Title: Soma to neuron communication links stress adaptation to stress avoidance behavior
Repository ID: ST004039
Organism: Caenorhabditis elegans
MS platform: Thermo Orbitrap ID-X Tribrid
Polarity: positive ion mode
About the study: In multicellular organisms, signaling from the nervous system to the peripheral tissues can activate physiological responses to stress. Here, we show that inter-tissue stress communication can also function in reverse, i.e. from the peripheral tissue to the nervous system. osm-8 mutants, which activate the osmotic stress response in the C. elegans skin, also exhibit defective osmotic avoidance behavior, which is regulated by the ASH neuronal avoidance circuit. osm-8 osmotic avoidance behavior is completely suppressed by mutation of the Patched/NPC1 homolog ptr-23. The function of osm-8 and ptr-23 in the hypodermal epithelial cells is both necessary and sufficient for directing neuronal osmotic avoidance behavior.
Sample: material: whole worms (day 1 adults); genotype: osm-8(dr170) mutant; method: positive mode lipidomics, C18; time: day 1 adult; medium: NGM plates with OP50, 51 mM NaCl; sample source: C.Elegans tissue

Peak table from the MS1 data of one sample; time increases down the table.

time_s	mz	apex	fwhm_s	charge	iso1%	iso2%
657	327.1413	1.1e5	20	-	-	-
657	508.3112	1.1e5	36	-	-	-
657	415.1938	1.0e5	11	-	-	-
657	343.2114	9.9e4	61	-	-	-
657	504.2800	9.7e4	27	-	-	-
657	433.2541	9.6e4	23	-	-	-
658	654.5092	4.5e5	9	1	51	-
658	385.1832	1.4e5	20	-	-	-
658	436.2902	1.1e5	11	-	-	-
658	383.1675	1.1e5	24	-	-	-
658	283.1150	1.0e5	47	-	-	-
658	464.2488	1.0e5	44	-	-	-
660	866.6376	9.4e5	8	1	50	18
660	631.4962	7.3e5	8	1	53	-
660	751.6191	7.3e5	8	1	43	12
660	673.5427	5.6e5	8	1	44	-
660	644.4918	3.3e5	9	-	-	-
660	846.5398	9.8e4	9	-	-	-
661	756.5539	3.3e5	9	1	49	-
661	687.5588	2.5e5	8	-	-	-
661	742.5294	1.0e5	8	-	-	-
661	836.5664	9.7e4	6	2	102	-
663	820.6249	6.6e5	9	1	45	-
663	825.5746	2.2e5	9	2	65	-
663	1235.8658	1.7e5	5	-	-	-
663	921.7040	1.4e5	11	1	65	-
664	832.0763	3.5e5	8	-	-	-
664	843.0684	2.5e5	9	-	-	-
664	1241.3627	1.9e5	8	2	138	-
664	924.5678	1.7e5	11	1	49	-
664	1252.8571	1.6e5	6	-	-	-
666	820.6351	6.7e5	11	1	50	-
666	820.5438	5.1e5	9	1	46	-
666	820.5184	2.7e5	9	1	50	-
666	907.6893	2.4e5	12	1	53	-
666	858.5389	2.2e5	12	1	61	-
666	937.6991	1.4e5	9	1	75	-
666	718.5369	1.3e5	15	-	-	-
670	664.4913	2.3e5	8	-	-	-
672	413.2660	3.1e5	12	-	-	-
672	793.5712	2.9e5	9	-	-	-
672	482.4930	1.1e5	8	-	-	-
672	624.4175	1.1e5	8	-	-	-
672	421.2624	1.0e5	9	-	-	-
673	818.5665	7.9e5	15	-	-	-
673	744.5535	1.3e5	15	1	44	-
673	837.6194	1.1e5	6	-	-	-
673	607.3912	1.0e5	6	-	-	-
675	819.5864	3.6e5	9	-	-	-
675	847.6165	1.2e5	9	-	-	-
676	780.5509	8.4e5	11	1	45	-
676	854.6376	6.9e5	12	1	44	11
676	816.6221	5.7e5	9	1	47	13
676	774.5036	2.3e5	9	1	44	-
676	748.5274	1.9e5	8	1	41	-
676	742.5362	1.0e5	9	-	-	-
676	796.5352	1.0e5	9	-	-	-
678	717.5904	7.5e5	9	1	53	9
678	778.5377	6.4e5	15	1	49	-
678	1487.0874	1.4e5	9	-	-	-
679	750.5039	1.2e5	17	-	-	-
681	1474.0836	4.4e5	12	1	101	43
681	871.6893	2.1e5	11	1	66	-
681	901.6998	1.4e5	11	-	-	-
681	1187.3649	1.3e5	6	2	120	-
682	795.5748	2.3e5	11	2	93	-
682	822.5402	1.9e5	12	1	58	-
682	1492.1315	1.8e5	8	1	87	-
682	784.6595	1.5e5	8	1	48	-
682	888.5684	1.4e5	11	-	-	-
682	807.0691	1.2e5	9	-	-	-
682	885.7058	1.1e5	11	-	-	-
684	768.5512	8.8e5	12	1	43	-
684	804.6222	5.2e5	11	1	42	15
684	784.6224	4.2e5	12	-	-	-
684	680.5243	4.2e5	14	1	47	-
684	784.6454	1.7e5	14	-	-	-
684	746.5250	1.1e5	11	-	-	-
684	628.4992	9.7e4	447	-	-	-
687	712.4878	1.4e5	18	-	-	-
690	738.5048	1.8e5	9	1	48	-
690	792.5522	1.1e5	15	-	-	-
693	758.5235	3.0e5	11	1	42	-
693	758.6049	2.5e5	9	-	-	-
695	823.6036	5.6e5	24	1	27	-
695	1486.0840	2.5e5	8	1	100	-
695	845.6735	1.8e5	11	1	56	-
695	770.0608	1.7e5	6	-	-	-
695	796.5258	1.5e5	8	-	-	-
695	781.0522	1.3e5	8	-	-	-
695	862.5549	1.3e5	9	-	-	-
696	758.5098	1.5e5	8	-	-	-
698	1498.0828	1.2e5	6	1	84	-
699	406.2797	1.8e5	24	-	-	-
699	762.5040	1.2e5	8	-	-	-
701	436.3419	8.2e5	21	-	-	-
701	751.6191	4.6e5	9	1	48	-
701	408.2590	4.0e5	21	1	18	-
701	334.2223	3.5e5	24	-	-	-
701	352.2329	3.0e5	11	-	-	-
